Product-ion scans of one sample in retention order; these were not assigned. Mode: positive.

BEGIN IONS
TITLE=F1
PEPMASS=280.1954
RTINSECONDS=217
120.070 137
137.066 272
152.984 98
153.176 56
168.026 61
180.043 999
181.058 65
182.061 124
232.017 64
244.056 67
248.108 100
249.135 61
251.020 58
255.988 53
260.064 124
261.082 191
262.009 133
264.882 92
END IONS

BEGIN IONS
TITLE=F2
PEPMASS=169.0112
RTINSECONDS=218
107.058 405
125.033 373
131.022 279
139.101 599
149.009 999
164.865 212
166.866 252
END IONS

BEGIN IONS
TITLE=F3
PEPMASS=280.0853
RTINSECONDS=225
136.064 172
137.023 708
163.073 105
180.025 999
181.070 121
182.049 215
220.013 84
221.093 70
231.055 80
244.042 72
248.063 111
249.079 125
250.148 234
251.013 95
259.998 167
261.078 236
262.109 184
264.946 93
END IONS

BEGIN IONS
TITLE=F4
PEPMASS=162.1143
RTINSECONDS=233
119.146 243
141.887 999
143.896 421
159.897 321
END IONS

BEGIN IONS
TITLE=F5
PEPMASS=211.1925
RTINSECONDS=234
137.058 157
138.959 209
147.084 212
149.998 156
151.029 211
154.022 295
155.116 236
163.046 222
166.962 248
172.056 200
175.103 251
177.011 489
181.060 389
183.097 612
184.084 194
191.075 999
192.004 820
193.141 691
END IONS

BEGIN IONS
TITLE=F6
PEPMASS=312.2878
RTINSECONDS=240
117.080 41
145.052 828
146.023 76
175.068 60
177.006 999
178.049 130
188.010 713
189.032 48
END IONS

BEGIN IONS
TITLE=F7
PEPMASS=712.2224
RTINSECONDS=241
383.019 145
385.007 999
385.974 216
500.039 105
501.098 86
502.987 383
534.974 108
541.021 84
542.021 90
546.056 226
547.035 141
558.989 125
559.954 132
561.044 221
649.098 137
676.049 86
692.921 119
693.973 112
END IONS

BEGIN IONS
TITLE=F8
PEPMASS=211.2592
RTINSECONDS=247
121.926 98
124.960 160
125.989 62
136.022 82
147.020 213
153.178 86
155.990 59
163.060 104
166.928 80
179.110 86
180.928 94
183.100 999
190.993 400
191.147 146
191.991 310
192.190 98
193.987 895
194.186 401
END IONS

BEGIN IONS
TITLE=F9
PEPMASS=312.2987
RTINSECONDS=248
117.025 62
145.051 576
175.085 48
176.001 56
177.048 999
177.985 78
188.007 608
247.226 41
249.902 50
268.027 40
281.030 59
292.118 70
292.950 52
294.031 92
295.059 52
END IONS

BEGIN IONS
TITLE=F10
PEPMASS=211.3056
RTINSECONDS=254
124.072 281
137.053 230
149.035 440
151.081 232
155.180 695
161.178 263
162.996 233
167.038 470
168.930 193
172.997 369
178.980 211
181.056 292
183.058 637
185.966 451
189.209 172
191.048 999
193.058 606
203.022 178
END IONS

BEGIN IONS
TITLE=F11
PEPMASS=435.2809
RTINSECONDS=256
300.084 103
312.085 276
372.029 137
375.096 310
376.102 119
389.010 105
390.004 124
400.051 103
402.154 204
403.088 335
404.062 497
405.116 116
406.103 402
415.105 140
416.133 820
417.086 999
418.103 527
419.015 164
END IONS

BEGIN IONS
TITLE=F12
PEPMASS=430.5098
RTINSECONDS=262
169.114 177
194.077 144
195.091 224
207.095 211
211.111 133
219.121 249
234.103 999
235.124 317
249.104 184
267.165 779
268.070 185
394.302 317
398.261 885
399.289 365
412.053 204
412.271 331
413.127 234
414.107 138
END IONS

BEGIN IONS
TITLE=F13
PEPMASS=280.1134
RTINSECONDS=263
109.039 66
120.049 73
137.027 262
153.002 81
180.033 999
181.054 92
182.005 124
202.199 66
218.961 114
220.091 76
233.044 110
242.971 66
244.093 65
248.077 58
260.042 259
261.073 309
261.988 206
263.100 134
END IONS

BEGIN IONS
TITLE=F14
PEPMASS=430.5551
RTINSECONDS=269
234.123 205
267.064 441
268.121 187
296.038 271
310.122 229
354.025 205
368.168 231
383.929 236
384.105 314
394.039 197
398.217 258
399.040 226
400.033 219
402.114 317
411.112 595
412.217 999
413.054 954
414.099 664
END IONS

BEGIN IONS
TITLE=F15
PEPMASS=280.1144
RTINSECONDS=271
123.085 102
137.032 488
153.057 177
154.061 122
180.034 999
182.076 218
219.043 66
221.163 66
232.049 92
237.039 84
247.043 102
248.107 155
249.948 92
260.019 264
261.201 324
262.011 915
262.995 237
273.276 76
END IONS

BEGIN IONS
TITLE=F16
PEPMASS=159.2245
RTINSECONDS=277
114.978 457
116.119 566
117.064 999
139.033 510
END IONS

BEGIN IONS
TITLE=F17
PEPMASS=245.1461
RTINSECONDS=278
109.015 65
120.090 999
149.010 63
159.071 72
169.990 47
181.017 57
182.010 54
183.008 49
197.106 82
210.991 63
211.960 50
215.012 49
217.072 492
225.041 153
226.103 146
227.074 116
227.283 46
233.976 63
END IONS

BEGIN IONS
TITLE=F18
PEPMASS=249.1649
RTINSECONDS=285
129.041 120
131.043 357
157.064 136
159.038 842
161.082 274
171.006 151
172.999 133
175.135 164
187.072 999
188.005 90
189.030 893
199.036 210
204.026 386
218.973 101
221.060 275
230.035 189
231.080 456
234.022 95
END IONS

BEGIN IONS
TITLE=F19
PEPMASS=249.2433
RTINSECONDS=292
130.989 205
141.991 177
145.070 236
147.068 156
157.114 241
159.042 513
187.074 906
188.116 324
189.088 338
199.119 180
203.207 276
203.993 176
205.064 208
221.038 320
228.964 320
229.173 276
230.098 247
231.079 999
END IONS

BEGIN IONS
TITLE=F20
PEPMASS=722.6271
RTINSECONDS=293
396.300 57
414.311 331
415.333 94
576.339 999
577.332 418
578.327 78
704.419 58
720.362 58
END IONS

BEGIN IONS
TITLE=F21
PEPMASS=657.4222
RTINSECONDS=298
486.138 149
487.078 50
504.087 67
621.165 125
622.166 78
639.171 999
640.124 303
END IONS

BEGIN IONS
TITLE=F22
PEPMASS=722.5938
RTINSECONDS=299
396.319 103
412.337 57
413.265 52
414.296 317
415.346 52
574.328 203
575.293 111
576.339 999
577.349 356
677.155 117
702.074 45
704.230 43
705.340 43
720.402 798
END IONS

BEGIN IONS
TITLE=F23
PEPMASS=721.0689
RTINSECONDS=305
394.289 73
412.281 397
413.323 130
414.324 40
574.310 999
575.302 486
576.332 130
704.414 423
705.520 115
END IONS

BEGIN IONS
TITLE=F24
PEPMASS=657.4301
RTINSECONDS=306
270.065 46
486.118 160
487.152 92
503.194 52
504.111 73
505.118 49
596.066 49
621.197 233
622.196 126
638.235 106
639.149 999
640.140 494
640.388 41
641.242 84
END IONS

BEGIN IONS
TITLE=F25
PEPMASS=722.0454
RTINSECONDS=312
558.338 47
576.363 149
704.418 999
705.372 455
706.366 101
END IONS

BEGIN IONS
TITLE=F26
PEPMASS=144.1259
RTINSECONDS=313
125.020 999
END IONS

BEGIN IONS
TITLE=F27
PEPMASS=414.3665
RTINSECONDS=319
250.931 999
251.951 106
371.047 149
383.999 83
END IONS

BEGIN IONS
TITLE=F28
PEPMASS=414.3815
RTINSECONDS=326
250.936 999
251.913 188
257.073 270
352.128 108
353.030 93
354.087 228
371.066 180
372.011 113
379.065 165
383.156 126
384.006 95
386.098 81
395.188 321
396.131 302
397.021 223
397.199 87
398.114 83
412.234 138
END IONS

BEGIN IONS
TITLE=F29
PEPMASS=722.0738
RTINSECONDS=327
380.310 50
394.304 66
412.334 324
413.349 129
414.337 161
574.388 566
575.345 295
576.339 366
577.350 107
704.432 340
705.434 157
720.414 999
END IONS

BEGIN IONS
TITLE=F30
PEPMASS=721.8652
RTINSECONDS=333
380.229 78
394.348 71
395.376 41
396.344 48
398.298 42
412.291 479
413.306 204
414.315 420
415.256 89
416.302 42
574.315 609
575.309 312
576.332 999
577.329 355
578.374 113
702.217 41
704.387 404
705.460 326
END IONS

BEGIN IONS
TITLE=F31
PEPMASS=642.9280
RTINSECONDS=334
181.168 42
203.116 118
209.129 74
321.829 49
322.171 99
411.220 938
412.237 131
488.119 176
489.152 86
504.097 53
536.280 92
577.286 130
578.219 54
623.168 948
624.158 390
625.329 999
626.346 289
END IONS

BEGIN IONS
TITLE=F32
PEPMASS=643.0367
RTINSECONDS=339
203.089 64
322.199 74
411.240 999
412.214 199
486.081 46
488.104 97
489.155 42
536.324 61
623.145 746
624.170 363
625.236 262
626.302 108
END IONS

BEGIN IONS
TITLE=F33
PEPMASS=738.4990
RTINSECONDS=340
340.285 70
368.340 159
369.334 149
382.279 360
383.273 69
384.336 95
396.295 391
397.280 185
412.318 267
413.297 100
414.291 304
415.312 87
558.346 273
559.292 100
706.333 133
707.377 70
720.428 999
721.407 435
END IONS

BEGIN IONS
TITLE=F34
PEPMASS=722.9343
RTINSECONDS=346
378.305 999
379.263 241
380.268 47
394.265 67
396.274 286
397.306 90
398.285 50
414.328 181
415.298 44
416.332 56
558.312 62
576.315 457
577.304 87
578.367 222
704.411 988
705.425 418
706.391 73
END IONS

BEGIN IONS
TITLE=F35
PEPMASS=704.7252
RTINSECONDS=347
378.368 61
396.303 287
397.253 69
558.364 999
559.312 314
560.333 72
END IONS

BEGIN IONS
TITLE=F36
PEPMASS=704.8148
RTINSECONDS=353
364.315 221
365.319 180
378.273 60
379.294 64
380.325 103
381.293 61
382.306 40
396.359 310
397.380 93
398.337 98
410.256 44
526.314 159
558.328 999
559.293 307
560.363 453
561.326 81
688.366 139
689.286 83
END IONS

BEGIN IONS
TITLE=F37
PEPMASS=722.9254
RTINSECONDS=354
378.291 120
379.300 89
396.325 106
398.322 113
413.227 45
414.312 174
415.299 68
560.312 58
574.381 81
575.375 125
576.346 348
577.315 121
578.340 64
704.428 999
705.440 366
706.380 108
720.410 565
721.399 204
END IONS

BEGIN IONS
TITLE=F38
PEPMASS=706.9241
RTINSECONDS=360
398.352 396
399.337 104
560.383 999
561.328 412
562.339 81
END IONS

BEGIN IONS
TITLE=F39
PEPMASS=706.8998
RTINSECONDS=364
380.348 63
398.349 306
399.358 86
560.358 999
561.333 407
562.374 106
END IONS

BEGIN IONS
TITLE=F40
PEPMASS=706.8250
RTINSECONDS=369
398.325 303
399.324 63
560.344 999
561.361 372
562.313 47
END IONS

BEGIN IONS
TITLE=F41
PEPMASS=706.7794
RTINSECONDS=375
380.365 61
398.321 304
399.340 105
560.363 999
561.361 344
562.395 82
END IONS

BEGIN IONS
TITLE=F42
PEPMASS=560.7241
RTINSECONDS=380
366.342 68
380.277 204
381.356 67
398.357 999
399.322 271
400.288 59
456.230 144
486.130 58
508.216 56
514.086 70
514.270 42
523.859 47
541.211 71
542.187 151
543.060 44
544.201 490
END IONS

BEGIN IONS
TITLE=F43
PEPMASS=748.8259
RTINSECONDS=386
366.370 72
380.301 134
398.355 453
399.307 171
426.363 191
427.346 138
560.341 999
561.371 544
562.404 156
588.362 695
589.327 235
590.349 66
602.357 348
603.400 107
618.417 115
688.431 791
689.435 354
690.434 82
END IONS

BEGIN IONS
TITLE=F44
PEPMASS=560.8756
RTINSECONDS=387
234.007 111
252.009 100
380.355 154
381.304 89
398.354 999
399.310 271
400.347 51
523.134 46
541.240 89
542.134 109
543.173 104
544.183 88
END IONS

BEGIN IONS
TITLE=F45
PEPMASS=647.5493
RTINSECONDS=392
500.392 63
557.343 227
558.328 52
575.294 111
576.235 52
585.294 239
587.256 46
601.341 237
602.382 79
603.266 999
604.286 279
605.280 47
611.343 120
612.286 47
619.386 238
629.300 996
630.314 285
631.353 55
END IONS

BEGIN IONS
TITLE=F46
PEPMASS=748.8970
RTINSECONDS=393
350.041 117
398.355 644
399.250 146
453.064 203
560.383 632
561.334 264
588.316 566
589.326 265
602.352 450
603.314 172
628.424 130
688.435 788
689.415 223
711.161 154
729.176 116
730.088 167
732.451 999
746.406 115
END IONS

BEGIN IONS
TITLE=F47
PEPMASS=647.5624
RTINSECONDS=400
500.332 98
557.309 246
558.319 96
575.287 82
585.331 212
586.296 62
601.336 188
602.376 41
603.290 999
604.281 276
605.289 48
611.288 123
619.302 123
620.361 47
629.308 831
630.290 298
631.308 74
END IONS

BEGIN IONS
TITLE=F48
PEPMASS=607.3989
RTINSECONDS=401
476.244 116
477.233 50
589.332 999
590.268 280
END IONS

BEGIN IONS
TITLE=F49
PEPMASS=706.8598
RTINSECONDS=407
398.315 286
399.287 60
560.363 999
561.339 294
562.361 87
END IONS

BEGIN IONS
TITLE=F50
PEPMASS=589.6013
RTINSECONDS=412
181.100 81
209.086 165
268.063 93
293.982 41
322.146 999
323.169 208
381.210 205
393.181 610
394.187 69
476.227 48
END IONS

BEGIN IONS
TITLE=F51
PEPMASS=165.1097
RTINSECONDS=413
107.044 999
136.084 399
145.085 354
END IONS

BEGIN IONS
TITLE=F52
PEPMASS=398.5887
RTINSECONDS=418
126.084 518
142.109 323
142.997 139
145.086 257
147.133 221
155.001 129
157.076 597
159.132 351
171.068 170
183.009 161
199.123 135
211.112 256
225.210 228
253.144 618
327.281 999
328.337 314
382.285 325
383.246 440
END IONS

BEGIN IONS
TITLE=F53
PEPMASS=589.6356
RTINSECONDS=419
181.144 74
209.112 175
268.152 123
294.144 88
322.179 999
323.137 184
381.204 179
382.193 61
393.210 775
394.169 135
476.215 53
571.333 43
END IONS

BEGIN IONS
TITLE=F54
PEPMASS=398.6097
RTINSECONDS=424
143.994 424
152.116 210
155.056 380
157.062 999
159.122 402
169.022 205
213.178 226
253.088 787
260.241 193
269.057 197
274.147 203
327.353 579
328.243 223
341.272 211
353.036 218
380.238 271
381.161 247
383.354 959
END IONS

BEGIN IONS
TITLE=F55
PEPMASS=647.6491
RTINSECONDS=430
500.350 79
557.324 231
558.279 61
575.305 68
585.300 180
586.276 42
601.360 157
602.350 55
603.295 999
604.296 311
605.284 59
611.278 57
619.328 129
620.307 50
629.336 627
630.288 199
631.349 56
END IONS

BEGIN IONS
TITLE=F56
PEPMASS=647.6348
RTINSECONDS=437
500.299 47
501.296 42
541.284 42
557.331 281
558.277 52
575.410 61
585.240 150
586.320 58
601.357 178
602.320 53
603.288 999
604.301 358
611.249 94
619.264 132
629.265 753
630.302 199
631.273 56
END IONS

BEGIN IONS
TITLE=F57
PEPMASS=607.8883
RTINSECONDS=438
589.303 999
590.274 361
591.288 281
END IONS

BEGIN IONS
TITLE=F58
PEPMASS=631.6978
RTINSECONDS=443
387.152 46
405.220 52
433.262 82
477.239 62
490.317 311
491.306 91
500.276 208
518.298 61
528.250 49
532.330 79
585.310 454
586.348 121
587.393 93
603.340 999
604.309 334
613.293 451
614.293 122
615.213 44
END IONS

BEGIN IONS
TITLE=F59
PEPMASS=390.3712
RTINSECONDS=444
126.079 161
140.050 454
144.027 343
161.091 260
184.050 180
188.024 918
196.056 232
203.125 307
304.123 407
314.128 180
328.208 261
344.217 572
354.179 999
355.233 242
360.188 412
371.186 191
372.194 969
373.095 222
END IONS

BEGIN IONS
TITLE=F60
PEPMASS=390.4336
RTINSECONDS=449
140.046 77
144.004 149
173.168 72
184.036 83
188.040 142
191.150 123
196.056 76
203.193 106
342.172 102
344.237 192
345.207 93
354.180 399
355.182 98
360.140 138
362.202 216
371.144 128
372.149 999
373.194 145
END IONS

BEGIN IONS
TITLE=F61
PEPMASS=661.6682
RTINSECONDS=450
557.325 66
571.324 58
599.355 54
601.337 53
617.318 999
618.263 335
619.355 84
643.365 257
644.347 79
END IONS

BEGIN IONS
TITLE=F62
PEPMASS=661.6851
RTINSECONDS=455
571.256 82
585.300 169
586.311 60
589.411 50
599.284 109
601.297 149
611.265 73
615.318 111
617.293 999
618.310 379
619.327 89
625.308 55
629.272 432
630.292 189
633.295 100
634.304 52
643.309 290
644.315 213
END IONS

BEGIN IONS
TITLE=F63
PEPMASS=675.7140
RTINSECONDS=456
495.264 63
528.295 69
534.218 54
585.371 208
586.310 84
603.356 103
613.260 133
629.363 246
630.342 91
631.318 999
632.301 261
633.379 65
639.341 85
647.387 200
648.424 59
657.351 762
658.354 291
659.358 97
END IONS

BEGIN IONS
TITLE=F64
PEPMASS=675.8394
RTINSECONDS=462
306.127 90
524.184 120
528.365 59
585.377 212
586.356 96
601.359 61
613.330 186
614.325 68
629.361 141
631.343 999
632.319 274
633.326 65
639.329 73
647.305 145
648.388 73
657.318 643
658.307 231
659.352 93
END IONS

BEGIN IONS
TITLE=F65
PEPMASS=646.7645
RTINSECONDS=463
504.344 270
514.321 127
528.294 80
532.310 94
557.292 110
585.300 82
599.334 315
600.337 125
601.381 106
603.290 409
604.260 87
617.372 999
618.340 291
619.360 113
627.317 452
628.279 150
629.304 334
630.303 132
END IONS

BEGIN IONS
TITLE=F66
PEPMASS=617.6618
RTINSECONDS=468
181.086 73
209.055 191
294.025 63
296.136 43
322.172 747
323.155 173
393.228 311
394.217 85
409.305 104
421.237 999
422.214 160
END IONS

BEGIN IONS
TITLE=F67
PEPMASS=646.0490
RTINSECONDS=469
504.292 297
505.319 159
514.204 113
557.313 158
575.333 114
585.261 188
599.349 405
600.329 171
601.362 180
603.317 830
604.318 230
617.392 999
618.354 382
619.304 187
627.302 374
628.329 126
629.291 485
630.327 138
END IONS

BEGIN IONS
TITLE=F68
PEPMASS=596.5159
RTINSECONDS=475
319.140 74
359.230 85
377.292 63
419.283 971
420.289 227
436.217 149
437.249 212
438.280 77
479.271 999
480.281 287
497.261 266
518.390 121
519.396 65
536.318 499
537.270 157
560.267 129
578.359 77
579.274 81
END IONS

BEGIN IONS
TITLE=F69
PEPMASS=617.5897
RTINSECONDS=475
181.153 78
209.113 179
294.177 112
296.141 55
322.147 876
323.160 211
393.221 288
394.230 76
409.259 146
421.225 999
422.213 158
END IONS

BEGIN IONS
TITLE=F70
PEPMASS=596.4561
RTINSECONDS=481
319.199 158
394.187 227
418.206 137
419.239 617
420.276 114
436.246 195
437.265 178
477.229 114
478.246 499
479.277 999
480.216 151
497.172 148
536.282 380
537.306 261
561.206 98
578.243 251
579.189 150
580.241 161
END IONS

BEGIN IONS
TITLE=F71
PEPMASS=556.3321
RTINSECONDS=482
284.143 222
375.319 213
396.220 290
414.149 287
441.300 209
442.341 296
450.237 207
457.131 218
471.178 224
477.221 233
478.260 945
479.354 235
496.266 859
511.049 218
514.080 327
537.055 735
538.227 999
539.245 544
END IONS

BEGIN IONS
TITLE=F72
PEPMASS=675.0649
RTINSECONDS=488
520.192 121
528.310 56
585.337 248
586.299 87
603.361 86
613.336 153
614.420 54
629.366 185
631.333 999
632.344 288
633.367 58
639.295 110
647.388 137
655.305 54
656.192 53
657.348 684
658.349 277
659.372 58
END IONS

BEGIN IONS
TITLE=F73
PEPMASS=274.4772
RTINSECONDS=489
102.137 78
169.116 43
171.106 104
194.897 40
212.249 999
213.092 47
215.071 70
227.182 42
232.221 45
232.994 43
237.178 41
238.133 51
245.146 149
255.112 201
256.212 897
257.285 55
266.241 88
END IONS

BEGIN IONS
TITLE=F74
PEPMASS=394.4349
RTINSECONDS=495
142.013 78
195.008 101
207.128 121
210.009 205
211.183 123
239.063 89
249.091 87
296.103 999
297.045 194
325.156 91
326.100 202
350.136 117
364.115 86
375.181 248
376.227 185
377.176 195
378.290 378
385.116 79
END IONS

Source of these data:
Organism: Fungi
MS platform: amaZon X
Preparation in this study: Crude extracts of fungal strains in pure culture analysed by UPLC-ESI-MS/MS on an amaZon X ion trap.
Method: UPLC-ESI-MS/MS, amaZon X
Setting: root endosphere isolate
Material: crude extract of pure fungal culture
Project: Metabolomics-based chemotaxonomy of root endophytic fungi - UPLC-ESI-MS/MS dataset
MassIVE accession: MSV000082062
